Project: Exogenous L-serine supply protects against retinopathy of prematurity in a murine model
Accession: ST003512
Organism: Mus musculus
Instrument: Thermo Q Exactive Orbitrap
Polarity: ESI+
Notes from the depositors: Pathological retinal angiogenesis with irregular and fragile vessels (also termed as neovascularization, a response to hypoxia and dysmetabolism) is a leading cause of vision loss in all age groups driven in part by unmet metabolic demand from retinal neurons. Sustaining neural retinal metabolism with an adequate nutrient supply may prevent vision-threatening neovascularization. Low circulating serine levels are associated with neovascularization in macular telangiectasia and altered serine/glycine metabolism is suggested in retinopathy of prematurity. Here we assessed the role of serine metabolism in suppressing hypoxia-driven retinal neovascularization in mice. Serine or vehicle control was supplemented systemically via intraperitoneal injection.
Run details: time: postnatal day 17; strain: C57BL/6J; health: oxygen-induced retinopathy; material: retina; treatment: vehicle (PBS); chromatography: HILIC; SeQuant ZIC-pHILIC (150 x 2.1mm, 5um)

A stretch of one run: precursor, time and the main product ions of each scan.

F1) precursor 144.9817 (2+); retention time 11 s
ABUNDANT, over 33%: 62.9297,121.9664. LESS ABUNDANT, 8 to 33%: 78.3590,84.6770,61.2294,100.6494,144.9817,62.7049,59.8076,63.5315.

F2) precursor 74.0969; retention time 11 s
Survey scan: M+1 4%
ABUNDANT, over 33%: 74.0970. LOW ABUNDANCE, up to 8%: 60.4476,69.8936,56.0502,62.2122,57.0452,62.9778,66.4089,64.8014,63.1849.

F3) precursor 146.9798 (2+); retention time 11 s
ABUNDANT, over 33%: 64.9280,123.9644. LESS ABUNDANT, 8 to 33%: 62.7042,84.6746,62.2118,69.8926,63.5311,133.9960,88.4595,63.7391.

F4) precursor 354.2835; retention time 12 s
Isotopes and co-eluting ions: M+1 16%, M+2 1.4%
ABUNDANT, over 33%: 103.0759,169.8856,133.9968,59.0500,62.9775,69.8925,185.9884.

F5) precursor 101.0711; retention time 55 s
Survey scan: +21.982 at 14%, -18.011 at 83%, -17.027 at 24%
ABUNDANT, over 33%: 59.0610,64.0910,78.3575,62.2130. LESS ABUNDANT, 8 to 33%: 88.4582,60.0452,61.0983,62.2098,63.8114,69.8672.

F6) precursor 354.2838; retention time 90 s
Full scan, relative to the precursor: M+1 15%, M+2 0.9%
ABUNDANT, over 33%: 133.9970,302.9768,61.8936,103.0758,69.8941,62.9430,280.2228.

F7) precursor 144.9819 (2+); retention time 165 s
ABUNDANT, over 33%: 62.9297,121.9664. LESS ABUNDANT, 8 to 33%: 62.2119,61.2305,84.6771,100.6459,115.5342,78.3553,60.7722,115.5891.

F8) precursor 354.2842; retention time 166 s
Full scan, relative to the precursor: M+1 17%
ABUNDANT, over 33%: 60.9680,133.9971,61.8935,229.8674,96.9682,68.9442,89.0880.

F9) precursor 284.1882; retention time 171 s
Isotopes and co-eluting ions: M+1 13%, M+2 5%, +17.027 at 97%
ABUNDANT, over 33%: 212.2199. LESS ABUNDANT, 8 to 33%: 192.1743,90.9679,160.9439,59.0512.

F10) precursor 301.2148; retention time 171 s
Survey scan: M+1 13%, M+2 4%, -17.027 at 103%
ABUNDANT, over 33%: 133.9987,69.8953,219.0312,139.8725,51.0767.

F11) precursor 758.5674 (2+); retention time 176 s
ABUNDANT, over 33%: 184.0733,758.5660. LESS ABUNDANT, 8 to 33%: 86.0968,124.9998,71.0735,78.3576,88.4581,84.6755,88.8588,69.8932.

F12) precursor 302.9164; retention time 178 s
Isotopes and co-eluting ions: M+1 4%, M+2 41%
ABUNDANT, over 33%: 88.0219. LESS ABUNDANT, 8 to 33%: 72.9984,69.8934. LOW ABUNDANCE, up to 8%: 201.9409,187.1569,133.9985,215.0433,81.0141,64.0193.

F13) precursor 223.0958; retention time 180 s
ABUNDANT, over 33%: 213.9378,69.8925,133.9961. LESS ABUNDANT, 8 to 33%: 221.2052,64.0907,56.9873,89.9029,62.0919,94.0812,50.9004.

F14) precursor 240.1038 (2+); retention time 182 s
ABUNDANT, over 33%: 127.0123,209.0538,222.0855. LESS ABUNDANT, 8 to 33%: 181.0588. LOW ABUNDANCE, up to 8%: 154.0231,165.0276,67.0549,128.0620,129.0701,116.0620.

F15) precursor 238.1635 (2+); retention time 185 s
ABUNDANT, over 33%: 125.0152,207.0570,220.0887,179.0620. LESS ABUNDANT, 8 to 33%: 215.8718. LOW ABUNDANCE, up to 8%: 62.2119,100.6481,88.4600,69.8933,63.5320.

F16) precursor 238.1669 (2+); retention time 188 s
ABUNDANT, over 33%: 125.0153,207.0569,220.0885,179.0621. LESS ABUNDANT, 8 to 33%: 163.0306. LOW ABUNDANCE, up to 8%: 152.0259,213.5110,213.5365,128.0618,61.2285.

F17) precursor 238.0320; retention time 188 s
ABUNDANT, over 33%: 125.0152,207.0568,220.0885. LESS ABUNDANT, 8 to 33%: 179.0620. LOW ABUNDANCE, up to 8%: 152.0259,163.0305,128.0620,67.0548,129.0700.

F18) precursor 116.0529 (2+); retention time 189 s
ABUNDANT, over 33%: 59.9910,57.0707,62.2964,78.3579,88.4605,68.0754,84.6768,60.9684,62.0917,62.2127.

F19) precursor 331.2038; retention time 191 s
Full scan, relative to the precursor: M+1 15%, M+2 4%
ABUNDANT, over 33%: 331.2035,213.8875,210.1845. LESS ABUNDANT, 8 to 33%: 69.8965,133.9994,268.1725,58.9958,225.2840,58.9898,60.0610.

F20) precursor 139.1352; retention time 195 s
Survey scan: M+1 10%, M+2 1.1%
ABUNDANT, over 33%: 96.0811,93.8968,61.8928,133.9970,91.0103. LESS ABUNDANT, 8 to 33%: 59.9333.

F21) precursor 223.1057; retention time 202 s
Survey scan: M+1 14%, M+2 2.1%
ABUNDANT, over 33%: 223.1060. LESS ABUNDANT, 8 to 33%: 213.9710,92.0337. LOW ABUNDANCE, up to 8%: 166.0487,69.8943,62.0275,59.9332,135.1051,137.8245,56.0529.

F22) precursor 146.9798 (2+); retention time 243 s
ABUNDANT, over 33%: 64.9279,123.9646,69.0341. LESS ABUNDANT, 8 to 33%: 62.2130,133.9963,78.3589,157.2586,64.9464,61.4939,84.6807.

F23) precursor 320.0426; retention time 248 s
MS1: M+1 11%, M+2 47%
ABUNDANT, over 33%: 211.9137,210.0010. LESS ABUNDANT, 8 to 33%: 320.0434,69.8951,84.0813,128.0529,275.0647,302.9732,133.9987,60.0622.

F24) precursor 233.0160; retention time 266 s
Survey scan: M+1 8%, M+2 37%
ABUNDANT, over 33%: 210.0007. LESS ABUNDANT, 8 to 33%: 62.9298,233.0165,84.0812. LOW ABUNDANCE, up to 8%: 128.0528,69.8946,164.0120,224.0144,61.9618.

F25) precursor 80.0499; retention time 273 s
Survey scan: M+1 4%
ABUNDANT, over 33%: 80.0500. LOW ABUNDANCE, up to 8%: 78.3587,62.2106,69.8671,63.5313,55.5949,69.9184,58.8030,78.3263,61.4953.

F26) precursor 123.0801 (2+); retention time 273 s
ABUNDANT, over 33%: 80.0500. LESS ABUNDANT, 8 to 33%: 96.0448. LOW ABUNDANCE, up to 8%: 53.0392,78.0342.

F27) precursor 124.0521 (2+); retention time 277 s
ABUNDANT, over 33%: 81.0533. LESS ABUNDANT, 8 to 33%: 97.0481,80.0500,96.0448. LOW ABUNDANCE, up to 8%: 54.0426,107.0323.

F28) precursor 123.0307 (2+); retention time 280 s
ABUNDANT, over 33%: 80.0500. LESS ABUNDANT, 8 to 33%: 96.0448. LOW ABUNDANCE, up to 8%: 53.0393.

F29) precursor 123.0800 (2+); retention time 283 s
ABUNDANT, over 33%: 80.0500. LESS ABUNDANT, 8 to 33%: 96.0448. LOW ABUNDANCE, up to 8%: 53.0393.

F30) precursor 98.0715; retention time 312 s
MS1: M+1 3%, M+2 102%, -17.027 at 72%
ABUNDANT, over 33%: 78.3543,84.6790,88.4546,62.7043,69.8903,62.7276,62.2102,59.2387,95.1580,60.5112.
